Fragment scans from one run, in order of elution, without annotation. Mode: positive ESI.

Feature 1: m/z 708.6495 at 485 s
[(88.0787,3); (88.1130,27); (339.2876,2); (495.2728,2); (607.3917,2); (663.4497,11); (673.5775,2); (691.4673,2); (691.5013,2); (708.6445,100)]

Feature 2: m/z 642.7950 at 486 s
[(339.2853,3); (340.2919,6); (341.2936,11); (342.2959,9); (343.3022,5); (605.5408,11); (606.5483,4); (607.5482,100); (625.5598,3)]

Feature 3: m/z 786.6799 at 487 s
[(184.0733,100); (606.6172,39); (624.6277,61)]

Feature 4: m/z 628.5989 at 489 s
[(262.2504,29); (327.2888,6); (328.2908,12); (329.2970,7); (339.2892,5); (340.2917,10); (341.2948,7); (593.5378,74); (610.5911,6); (628.5939,100)]

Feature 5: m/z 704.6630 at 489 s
[(59.0644,7); (184.0730,10); (185.0740,2); (339.2867,2); (365.3109,2); (628.5948,3); (628.6169,5); (629.5583,5); (669.5859,2); (704.6617,100)]

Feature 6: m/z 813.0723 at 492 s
[(184.0740,37); (264.2654,8); (265.2714,6); (282.2727,4); (614.6260,4); (632.6283,75); (634.6346,6); (650.6421,100); (651.6434,9); (753.5146,5)]

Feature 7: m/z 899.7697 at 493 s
[(184.0726,14); (517.3560,4); (654.6207,3); (778.6094,3); (780.6185,8); (837.6735,3); (838.6800,3); (839.6878,48); (840.5969,6); (841.7147,100)]

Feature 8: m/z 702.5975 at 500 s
[(329.2754,3); (339.2887,9); (377.3065,3); (381.3336,6); (403.3156,8); (619.5366,6); (620.5371,6); (667.5598,61); (685.5768,39); (702.5950,100)]

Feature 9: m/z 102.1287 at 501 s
[(58.0687,5); (60.0473,90); (60.0836,24); (72.0824,2); (74.0977,3); (84.0837,2); (102.1276,100)]

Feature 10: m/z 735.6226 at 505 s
[(88.1133,100); (89.0711,5); (184.0734,50); (185.0765,8); (264.2675,13); (612.5975,3); (630.6147,65); (648.6293,38); (669.5379,17); (718.6081,2)]

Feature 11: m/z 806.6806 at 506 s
[(519.4389,9); (521.4536,12); (535.4332,13); (547.4678,20); (549.4850,7); (746.5264,7); (746.5922,20); (771.6495,23); (789.6547,6); (806.6789,100)]

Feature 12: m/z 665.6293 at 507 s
[(271.2411,8); (272.2464,9); (289.2522,17); (290.2563,15); (341.3054,90); (342.3097,100); (363.2891,17); (364.2929,21); (630.5543,81); (648.5626,35)]

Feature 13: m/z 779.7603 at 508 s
[(116.1478,5); (132.1379,97); (221.0477,6); (222.0464,5); (473.3277,4); (479.3662,5); (744.6058,14); (744.6322,33); (762.6298,12); (779.7562,100)]

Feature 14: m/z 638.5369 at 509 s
[(265.2487,2); (339.2880,66); (603.5311,100); (620.6177,3); (621.3093,2); (621.5431,9)]

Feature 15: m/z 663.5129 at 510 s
[(327.0739,2); (383.1411,7); (439.2038,25); (495.2651,78); (551.3266,78); (607.3893,100); (645.6343,9)]

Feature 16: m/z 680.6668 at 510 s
[(59.0637,6); (381.3000,58); (409.3310,69); (439.2024,5); (495.2648,20); (551.3274,24); (575.5018,56); (607.3900,33); (645.5670,9); (663.4520,100)]

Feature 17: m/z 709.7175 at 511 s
[(59.0635,5); (88.1130,16); (604.5944,7); (608.3936,2); (622.6121,5); (631.5840,2); (632.6246,2); (664.4525,3); (692.6275,2); (709.7085,100)]

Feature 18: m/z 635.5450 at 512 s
[(364.2920,15); (381.3176,17); (587.6026,12); (599.6014,7); (617.5358,13); (617.6113,100); (617.6426,11); (618.4245,20); (631.5271,8); (631.5739,10)]

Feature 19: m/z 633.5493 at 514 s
[(263.2544,3); (266.2834,42); (267.2875,31); (284.2949,7); (285.2940,5); (367.3732,5); (614.6226,3); (615.6234,100)]

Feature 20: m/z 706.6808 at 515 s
[(59.0629,13); (381.3003,12); (407.3154,41); (409.3309,60); (435.3477,6); (601.5184,54); (630.6197,6); (671.5805,3); (689.5775,9); (706.6729,100)]

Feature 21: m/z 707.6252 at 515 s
[(59.0633,32); (381.2938,10); (382.3007,11); (407.3143,32); (408.3188,35); (409.3297,51); (410.3335,64); (601.5258,13); (602.5223,100); (690.5746,14)]

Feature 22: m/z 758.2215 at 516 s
[(147.0647,2); (184.0724,10); (221.0863,3); (281.0511,12); (341.0163,6); (355.0723,4); (415.0320,2); (429.0899,5); (503.1016,11); (758.2173,100)]

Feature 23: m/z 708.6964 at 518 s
[(59.0632,10); (408.3113,1); (409.3277,3); (410.3373,4); (411.3391,3); (603.5206,4); (607.3901,2); (650.6455,2); (663.4555,3); (708.6939,100)]

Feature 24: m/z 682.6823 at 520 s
[(59.0630,6); (382.3292,4); (496.2699,5); (497.2727,5); (553.3254,7); (609.3939,13); (647.5851,8); (665.4561,66); (665.5870,8); (682.6743,100)]

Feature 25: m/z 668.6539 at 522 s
[(282.2783,4); (300.2919,3); (339.2904,3); (341.2963,3); (342.3048,2); (369.3230,4); (632.6203,5); (633.5746,24); (650.6397,42); (668.6500,100)]

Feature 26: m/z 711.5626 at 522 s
[(59.0635,62); (88.1125,43); (365.3105,10); (365.3288,21); (383.3356,100); (624.6040,23); (624.6229,32); (624.6544,18); (676.6089,33); (709.2761,19)]

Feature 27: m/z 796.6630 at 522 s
[(521.4547,35); (525.4152,6); (535.4673,4); (551.4360,7); (579.4589,5); (655.5659,4); (761.6661,3); (763.5350,2); (779.6400,6); (796.6627,100)]

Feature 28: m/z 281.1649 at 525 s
[(121.0281,4); (122.0301,4); (149.0228,58); (150.0262,77); (150.8652,2); (151.0285,100); (205.0842,5); (206.0904,8); (207.0930,17); (281.1631,22)]

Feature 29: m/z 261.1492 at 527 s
[(98.9762,100); (99.9786,20); (141.0047,16); (160.0006,28); (160.0310,21); (201.0993,29); (242.9658,16); (242.9812,16); (244.1332,16); (261.1523,49)]

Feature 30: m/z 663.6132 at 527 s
[(262.2534,7); (276.2669,6); (383.1381,7); (439.2017,20); (495.2649,75); (551.3260,78); (551.4471,15); (607.3893,89); (627.6264,9); (645.6333,100)]

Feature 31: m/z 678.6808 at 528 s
[(264.2671,11); (291.2314,4); (292.2950,11); (383.3251,5); (642.6502,9); (643.5645,8); (660.6564,100); (661.4495,9); (661.5683,5); (678.6899,37)]

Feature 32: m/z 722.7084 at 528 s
[(59.0628,6); (399.3264,2); (579.3536,7); (663.4630,4); (705.5001,100); (705.5836,2); (722.7097,30)]

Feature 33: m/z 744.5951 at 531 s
[(197.0798,84); (237.1122,9); (339.2890,27); (371.3297,9); (445.3667,24); (603.5331,28); (629.5463,7); (709.6080,94); (727.5591,63); (727.6149,100)]

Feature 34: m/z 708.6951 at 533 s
[(59.0634,6); (265.2514,4); (409.3301,100); (437.3616,3); (603.5330,71); (632.6311,3); (691.5881,4)]

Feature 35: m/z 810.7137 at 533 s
[(519.4351,11); (521.4537,30); (523.4694,44); (537.4483,12); (547.4708,10); (549.4842,25); (551.4940,12); (565.4734,10); (750.6086,12); (810.7062,100)]

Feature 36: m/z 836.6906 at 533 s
[(519.4357,18); (521.4532,14); (545.4509,18); (547.4697,100); (549.4863,75); (563.4577,21); (565.4774,26); (575.5009,31); (801.6933,82); (819.6997,22)]

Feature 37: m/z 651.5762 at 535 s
[(252.2685,5); (253.2712,5); (264.2677,39); (265.2712,34); (282.2787,10); (283.2820,8); (603.6257,8); (615.6255,30); (632.6310,5); (633.6345,100)]

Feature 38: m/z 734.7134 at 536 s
[(184.0726,18); (435.3464,14); (437.3611,17); (463.3761,54); (491.4085,15); (519.4383,12); (547.4692,43); (573.4835,9); (633.6342,13); (734.7078,100)]

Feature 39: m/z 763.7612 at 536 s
[(59.0632,16); (88.1128,19); (184.0735,23); (185.0750,4); (447.3245,11); (578.5203,12); (658.6489,15); (676.6576,7); (746.6777,5); (763.7612,100)]

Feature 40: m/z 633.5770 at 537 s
[(252.2687,9); (253.2725,6); (264.2682,100); (265.2721,82); (282.2776,16); (283.2804,11); (368.3871,3); (603.6255,12); (615.6244,49); (631.6129,4)]

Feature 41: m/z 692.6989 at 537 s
[(301.1415,19); (302.1437,13); (341.3045,6); (369.3302,9); (413.2672,48); (414.2682,55); (577.5132,21); (657.5721,14); (674.6656,12); (692.6959,100)]

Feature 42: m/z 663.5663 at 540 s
[(327.0785,2); (381.3137,7); (383.1432,7); (383.3284,13); (385.3412,2); (439.2026,22); (495.2652,73); (551.3254,81); (607.3870,100); (663.5687,81)]

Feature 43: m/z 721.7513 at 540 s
[(88.1132,2); (339.2885,9); (340.2907,8); (421.3671,8); (422.3696,11); (449.3968,2); (450.4024,4); (686.6136,100); (704.6226,11); (721.7449,7)]

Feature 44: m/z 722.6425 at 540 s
[(59.0628,4); (245.1877,4); (422.3722,2); (423.3591,25); (451.3786,6); (547.4677,2); (687.6127,25); (705.4805,2); (705.6190,6); (722.6501,100)]

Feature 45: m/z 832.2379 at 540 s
[(184.0728,1); (221.0832,4); (281.0515,8); (341.0202,3); (355.0690,23); (400.9825,2); (415.0346,3); (429.0859,4); (503.1075,3); (832.2371,100)]

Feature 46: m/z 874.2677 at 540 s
[(59.0624,4); (184.0731,8); (575.4947,14); (577.4768,4); (585.4786,4); (589.5204,5); (603.5160,6); (839.7064,26); (857.7188,5); (874.2627,100)]

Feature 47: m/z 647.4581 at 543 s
[(264.2693,3); (265.2708,2); (278.2839,17); (279.2869,11); (296.2943,3); (297.3014,2); (347.1741,2); (441.2939,4); (629.6383,7); (647.4564,100)]

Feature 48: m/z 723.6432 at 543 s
[(423.3468,22); (424.3503,32); (452.3822,3); (603.5292,4); (604.5358,24); (607.3887,3); (663.4456,8); (688.6216,2); (706.6177,3); (723.6330,100)]

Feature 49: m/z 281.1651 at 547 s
[(121.0271,3); (122.0315,4); (123.0342,2); (149.0225,54); (150.0259,76); (151.0282,100); (205.0845,3); (206.0885,6); (207.0925,17); (281.1637,21)]

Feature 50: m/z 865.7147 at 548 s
[(547.4700,25); (548.4737,44); (549.4854,13); (550.4883,24); (574.4869,19); (575.5007,51); (576.5043,100); (578.5172,13); (830.7261,93); (848.7364,28)]

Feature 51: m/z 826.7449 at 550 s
[(523.4672,10); (535.4730,53); (537.4872,100); (549.4876,42); (551.4977,26); (563.4957,14); (575.4986,28); (579.5206,16); (791.7005,13); (809.7206,23)]

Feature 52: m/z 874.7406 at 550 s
[(184.0727,8); (573.4811,2); (575.4976,17); (577.5049,6); (589.5098,3); (601.5067,2); (603.5264,9); (839.7047,14); (857.7379,4); (874.7414,100)]

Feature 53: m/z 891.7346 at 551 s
[(573.4862,15); (574.4901,29); (575.5021,14); (576.5048,27); (601.5155,14); (602.5207,28); (604.5337,9); (838.7305,10); (856.7441,100); (874.7546,11)]

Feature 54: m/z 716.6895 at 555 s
[(59.0634,12); (367.3320,2); (367.3547,1); (383.3346,1); (399.3279,1); (575.5001,5); (601.4978,1); (601.5237,1); (699.6005,5); (716.6812,100)]

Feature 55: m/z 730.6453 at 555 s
[(184.0742,15); (264.2675,7); (346.3468,28); (367.3343,19); (369.3495,12); (383.3321,26); (502.4927,6); (694.6800,6); (712.6917,100); (713.6340,5)]

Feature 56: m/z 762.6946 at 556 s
[(463.3783,26); (465.3929,23); (491.4089,100); (493.4201,10); (519.4404,70); (545.4567,10); (547.4701,40); (573.4844,14); (575.5020,30); (680.6172,30)]

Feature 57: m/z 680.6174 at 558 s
[(265.2723,3); (365.3213,3); (383.3268,6); (495.2659,9); (551.3244,10); (607.3878,15); (644.6566,2); (662.6691,24); (663.4511,44); (680.6168,100)]

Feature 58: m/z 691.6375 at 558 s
[(301.1393,33); (383.3259,4); (409.3837,10); (413.2654,100)]

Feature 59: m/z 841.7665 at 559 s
[(524.4725,8); (549.4844,41); (550.4898,100); (551.5015,49); (552.5053,99); (578.5187,10); (579.5203,7); (580.5276,7); (806.7265,23); (824.7362,33)]

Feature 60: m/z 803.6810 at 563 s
[(59.0630,5); (184.0742,2); (413.2647,17); (535.4864,1); (743.5785,2); (743.6349,1); (785.7299,3); (785.7808,1); (786.6573,2); (803.6824,100)]

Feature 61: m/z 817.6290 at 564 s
[(184.0723,5); (520.5076,2); (522.5214,2); (536.4945,2); (575.4934,1); (757.5934,1); (759.5655,3); (782.7308,3); (800.7465,12); (817.6224,100)]

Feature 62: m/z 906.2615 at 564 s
[(355.0699,10); (429.0876,16); (588.5013,5); (589.5140,9); (603.5319,12); (604.5327,7); (606.5226,7); (870.7543,12); (871.7613,11); (906.2533,100)]

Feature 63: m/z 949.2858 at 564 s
[(59.0632,3); (88.1126,2); (102.1284,2); (603.5278,2); (631.5689,1); (889.6855,2); (930.8245,2); (931.9014,2); (932.7794,2); (949.2791,100)]

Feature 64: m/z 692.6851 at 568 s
[(278.2797,11); (292.3002,14); (301.1448,11); (302.1462,9); (413.2642,21); (414.2675,31); (577.5139,13); (656.6596,10); (674.6780,100); (692.6851,21)]

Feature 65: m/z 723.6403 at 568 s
[(59.0629,6); (339.2826,3); (424.3817,4); (495.2651,4); (551.3292,5); (607.3881,8); (663.4545,34); (664.4417,3); (688.6332,29); (723.6401,100)]

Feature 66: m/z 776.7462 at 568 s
[(477.3919,24); (479.4092,24); (494.4909,28); (505.4234,50); (507.4386,22); (522.5223,100); (533.4516,21); (540.5333,37); (547.4663,21); (758.7341,51)]

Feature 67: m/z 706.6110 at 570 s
[(184.0722,12); (305.2438,6); (365.3188,18); (369.3509,9); (383.3291,35); (671.5774,11); (688.6688,7); (688.6961,23); (689.5779,30); (706.6072,100)]

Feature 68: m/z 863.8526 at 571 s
[(88.1125,12); (563.4802,15); (564.4660,25); (576.5045,18); (577.5162,16); (578.5185,21); (590.4862,14); (604.5322,25); (846.7134,15); (863.8435,100)]

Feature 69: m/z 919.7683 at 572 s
[(601.5160,21); (602.5190,42); (603.5319,19); (604.5344,34); (619.5247,10); (620.5295,19); (630.5516,8); (866.7631,10); (884.7725,100); (902.7874,7)]

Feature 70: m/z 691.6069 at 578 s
[(301.1414,14); (383.3292,100); (413.2624,50)]

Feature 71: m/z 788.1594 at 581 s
[(184.0724,100); (185.0732,9); (205.1643,4); (491.3909,4); (519.4201,4); (519.4337,10); (521.4473,11); (577.5182,5); (603.5540,11); (786.1290,11)]

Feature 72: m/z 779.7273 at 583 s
[(479.4062,23); (480.4115,34); (507.4394,55); (508.4419,100); (522.5213,25); (523.5247,51); (534.4572,23); (536.4725,47); (548.4729,30); (761.7554,29)]

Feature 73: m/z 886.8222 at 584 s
[(88.1134,12); (339.2882,19); (573.4858,11); (575.5008,85); (577.5157,7); (587.4640,16); (601.5162,21); (603.5320,100); (851.7081,13); (869.7162,35)]

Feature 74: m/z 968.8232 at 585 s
[(603.5302,9); (617.5068,4); (627.5287,12); (629.5451,6); (645.5391,4); (655.5565,4); (669.5377,14); (933.7724,15); (951.7871,16); (968.8147,100)]

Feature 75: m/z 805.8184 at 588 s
[(522.5228,50); (523.5264,85); (533.4539,51); (534.4585,100); (536.4733,58); (541.5372,33); (548.4733,50); (562.4891,52); (576.5045,43); (787.7705,57)]

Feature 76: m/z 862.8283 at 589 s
[(88.1131,63); (549.4830,19); (562.5147,4); (563.4963,15); (575.5012,100); (577.5154,46); (589.4835,4); (591.4937,4); (603.5326,39); (845.7532,18)]

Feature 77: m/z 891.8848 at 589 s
[(88.1132,10); (547.4689,12); (577.5167,10); (578.5192,19); (591.4961,10); (592.4998,15); (603.5341,7); (604.5349,16); (874.7540,12); (891.8784,100)]

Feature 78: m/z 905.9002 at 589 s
[(102.1285,43); (559.4720,36); (560.4723,58); (577.5163,27); (603.5327,43); (604.5336,66); (605.5341,88); (606.5219,100); (823.6707,98); (888.7381,43)]

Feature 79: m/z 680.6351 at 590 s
[(409.3810,7); (439.2060,5); (495.2610,22); (551.3269,23); (607.3912,33); (663.4523,100); (680.6312,14)]

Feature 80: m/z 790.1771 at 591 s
[(184.0710,21); (517.4290,24); (519.4362,70); (521.4439,97); (521.4722,35); (523.4731,26); (545.4547,40); (547.4651,100); (549.4841,19); (605.5287,30)]

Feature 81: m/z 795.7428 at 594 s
[(495.4289,28); (496.4375,23); (521.4484,48); (522.4551,84); (523.4606,100); (524.4645,87); (549.4777,43); (550.4850,61); (551.4926,70); (552.4935,67)]

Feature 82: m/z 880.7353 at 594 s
[(149.1315,7); (197.0802,100); (237.1103,10); (263.1268,6); (535.4706,34); (571.4702,6); (609.4788,11); (781.6093,5); (845.6721,12); (863.6895,95)]

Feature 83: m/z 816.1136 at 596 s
[(233.1887,5); (516.5018,5); (517.4180,6); (543.4268,6); (545.4521,21); (547.4721,100); (549.4879,10); (571.4727,5); (573.4904,10); (575.5068,11)]

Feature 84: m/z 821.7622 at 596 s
[(521.4453,30); (522.4541,34); (523.4618,26); (547.4678,22); (548.4729,60); (549.4777,100); (550.4819,86); (576.5004,32); (577.5099,38); (578.5102,36)]

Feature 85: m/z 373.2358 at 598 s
[(154.0664,6); (197.0795,66); (211.0887,13); (237.1120,30); (251.1361,8); (327.2222,7); (327.2386,6); (355.2261,9); (355.2446,6); (373.2402,100)]

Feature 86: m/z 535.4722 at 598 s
[(197.0802,30); (237.1129,3); (275.1324,2); (299.2602,2); (325.2850,2); (351.2962,2); (503.3525,3); (507.3483,3); (517.3552,2); (535.4728,100)]

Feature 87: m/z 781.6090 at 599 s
[(507.4348,46); (508.4418,84); (509.4526,55); (510.4576,100); (522.4567,58); (524.4727,33); (535.4691,35); (536.4736,73); (538.4878,54); (550.4855,44)]

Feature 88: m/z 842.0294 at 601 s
[(88.1130,24); (519.4384,55); (521.4571,30); (545.4496,41); (547.4711,43); (549.4843,78); (554.5171,32); (573.4830,100); (575.5087,54); (577.5140,29)]

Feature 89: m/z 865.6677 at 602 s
[(88.1130,23); (89.1156,3); (197.0796,2); (549.4872,1); (550.4868,2); (566.4893,1); (577.5152,15); (578.5191,32); (848.7399,3); (865.6766,100)]

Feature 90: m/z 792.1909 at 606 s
[(493.4271,100); (519.4436,62); (521.4581,81); (523.4628,88); (547.4515,15); (547.4686,34); (549.4760,53); (651.4989,16); (651.5386,16); (774.7227,18)]

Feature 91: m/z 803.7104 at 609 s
[(521.4492,15); (523.4724,5); (523.4915,3); (547.4672,6); (547.4900,5); (549.4865,63); (551.4983,4); (575.4905,5); (577.5195,11); (803.7119,100)]

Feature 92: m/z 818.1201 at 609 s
[(519.4418,23); (519.4654,11); (521.4592,39); (535.4613,11); (545.4551,18); (547.4672,94); (549.4871,100); (574.4960,16); (575.5054,64); (801.6855,21)]

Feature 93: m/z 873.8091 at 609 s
[(548.4744,18); (573.4850,73); (574.4886,97); (575.4998,77); (576.5031,100); (601.5159,68); (602.5195,95); (604.5342,20); (838.7345,12); (856.7434,62)]

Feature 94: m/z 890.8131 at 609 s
[(88.1131,21); (575.4962,2); (576.5064,1); (577.5160,16); (579.5308,2); (591.4967,1); (603.5305,3); (605.5458,3); (873.7505,3); (890.8051,100)]

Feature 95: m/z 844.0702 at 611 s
[(521.4590,23); (545.4532,37); (547.4490,16); (547.4779,15); (571.4533,13); (573.4897,67); (575.4785,28); (575.5048,100); (577.5169,20); (827.7067,18)]

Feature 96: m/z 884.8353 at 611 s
[(561.4859,40); (563.4988,14); (575.5007,100); (585.4853,38); (587.5027,18); (589.5155,18); (599.5001,16); (613.5171,43); (866.8281,11); (867.7402,33)]

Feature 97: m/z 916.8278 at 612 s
[(88.1133,29); (577.5177,3); (603.5316,11); (604.5343,1); (605.5412,8); (616.5006,2); (617.5052,6); (881.7479,2); (899.7551,9); (916.8198,100)]

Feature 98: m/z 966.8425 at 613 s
[(88.1130,11); (575.4978,1); (577.4998,1); (577.5185,1); (601.5142,1); (649.6025,1); (949.7845,1); (966.8395,100)]

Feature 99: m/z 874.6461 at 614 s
[(574.4883,81); (575.4933,99); (576.5031,97); (577.5067,100); (601.5136,47); (602.5197,76); (603.5234,92); (604.5352,50); (605.5377,56); (857.7471,59)]

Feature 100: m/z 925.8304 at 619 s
[(601.5156,49); (602.5201,85); (603.5305,56); (604.5347,100); (625.5159,42); (626.5192,92); (627.5295,21); (628.5337,42); (654.5477,22); (908.7725,94)]

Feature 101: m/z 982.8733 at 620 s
[(88.1144,2); (102.1284,13); (575.4965,3); (577.4911,1); (700.5212,2); (848.7468,2); (848.7748,3); (881.7568,2); (979.6900,2); (982.8681,100)]

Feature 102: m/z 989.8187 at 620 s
[(59.0650,4); (549.4971,5); (643.5574,9); (904.7266,13); (904.7606,6); (929.7068,100); (930.7047,5); (930.7353,8); (971.8764,5); (989.8080,80)]

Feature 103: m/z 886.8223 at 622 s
[(563.4999,93); (575.4995,16); (577.5160,100); (587.4998,67); (589.5155,32); (601.5153,26); (613.5153,39); (615.5294,28); (868.8432,18); (869.7538,35)]

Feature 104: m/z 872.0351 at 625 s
[(339.2851,7); (549.4860,50); (573.4833,76); (575.4920,33); (577.5183,27); (599.4962,21); (601.5128,37); (602.5152,8); (603.5324,100); (855.7299,13)]

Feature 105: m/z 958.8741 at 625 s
[(88.1133,2); (102.1285,27); (575.4992,1); (577.5126,1); (601.5145,1); (603.5306,1); (958.8708,100)]

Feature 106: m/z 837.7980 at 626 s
[(537.4852,31); (538.4886,53); (550.4882,33); (551.5001,18); (552.5046,34); (563.5004,51); (564.5044,100); (566.5189,34); (577.5161,22); (578.5204,51)]

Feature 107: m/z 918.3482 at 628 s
[(88.1141,3); (612.8824,9); (613.8898,79); (614.8929,8); (918.3510,100)]

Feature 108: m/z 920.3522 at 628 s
[(88.1133,9); (577.5225,3); (613.8922,15); (614.8938,29); (615.8925,36); (615.9517,2); (637.5250,5); (638.5161,2); (918.7369,4); (920.3586,100)]

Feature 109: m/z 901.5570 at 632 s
[(289.2511,9); (577.5163,68); (578.5193,100); (601.5157,27); (602.5196,50); (603.5289,12); (604.5355,19); (627.5310,14); (628.5350,29); (884.7727,25)]

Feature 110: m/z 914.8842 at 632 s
[(577.5161,21); (589.5139,20); (591.5311,26); (601.5168,11); (603.5320,48); (615.5315,100); (617.5469,16); (629.5462,19); (641.5469,15); (897.7855,27)]

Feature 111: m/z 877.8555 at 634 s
[(265.2520,4); (575.4999,8); (576.5043,14); (577.5144,74); (578.5178,100); (603.5303,47); (604.5340,70); (605.5486,8); (606.5490,17); (860.7744,14)]

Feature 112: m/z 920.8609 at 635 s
[(88.1129,13); (577.5141,3); (578.5164,3); (579.5250,1); (603.5327,2); (604.5307,2); (860.7772,2); (920.8546,100)]

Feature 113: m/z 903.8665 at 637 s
[(577.5165,17); (578.5193,24); (602.5214,9); (603.5301,80); (604.5341,100); (605.5541,11); (606.5408,16); (629.5483,11); (630.5510,21); (886.7899,33)]

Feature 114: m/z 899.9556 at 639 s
[(575.4988,36); (576.5071,49); (577.5168,100); (600.5059,32); (601.5162,65); (603.5326,59); (604.5343,22); (627.5277,29); (629.5433,20); (882.7708,27)]

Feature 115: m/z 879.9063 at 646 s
[(551.5021,11); (552.5057,17); (577.5155,74); (578.5192,100); (579.5305,71); (580.5338,92); (605.5466,65); (606.5505,93); (608.5646,9); (862.7921,9)]

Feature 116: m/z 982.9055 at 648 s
[(603.5308,19); (604.5355,50); (605.5408,44); (631.5539,19); (657.5695,20); (659.5818,19); (681.5768,18); (682.5829,51); (683.5870,66); (965.8419,100)]

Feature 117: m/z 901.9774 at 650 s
[(577.5152,14); (578.5210,17); (601.5173,20); (602.5187,37); (603.5295,100); (604.5308,26); (628.5444,5); (629.5407,4); (884.7773,9); (885.7965,4)]

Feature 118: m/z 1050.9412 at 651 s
[(88.1126,9); (551.5060,5); (629.5884,3); (683.5995,7); (707.5844,8); (910.7670,7); (983.7740,9); (989.8287,3); (999.8317,5); (1050.9318,100)]

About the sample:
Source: Homo sapiens
Study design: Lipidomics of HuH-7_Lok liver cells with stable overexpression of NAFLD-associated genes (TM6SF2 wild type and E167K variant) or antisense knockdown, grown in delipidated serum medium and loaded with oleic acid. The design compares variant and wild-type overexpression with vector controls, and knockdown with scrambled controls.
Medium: delipidated serum DMEM
Strain: HuH-7_Lok
Dose: 200 uM
Method: positive mode QTOF
Time: 24 hours
Genotype: scrambled control
Material: cells
Treatment: BSA-oleic acid
Project: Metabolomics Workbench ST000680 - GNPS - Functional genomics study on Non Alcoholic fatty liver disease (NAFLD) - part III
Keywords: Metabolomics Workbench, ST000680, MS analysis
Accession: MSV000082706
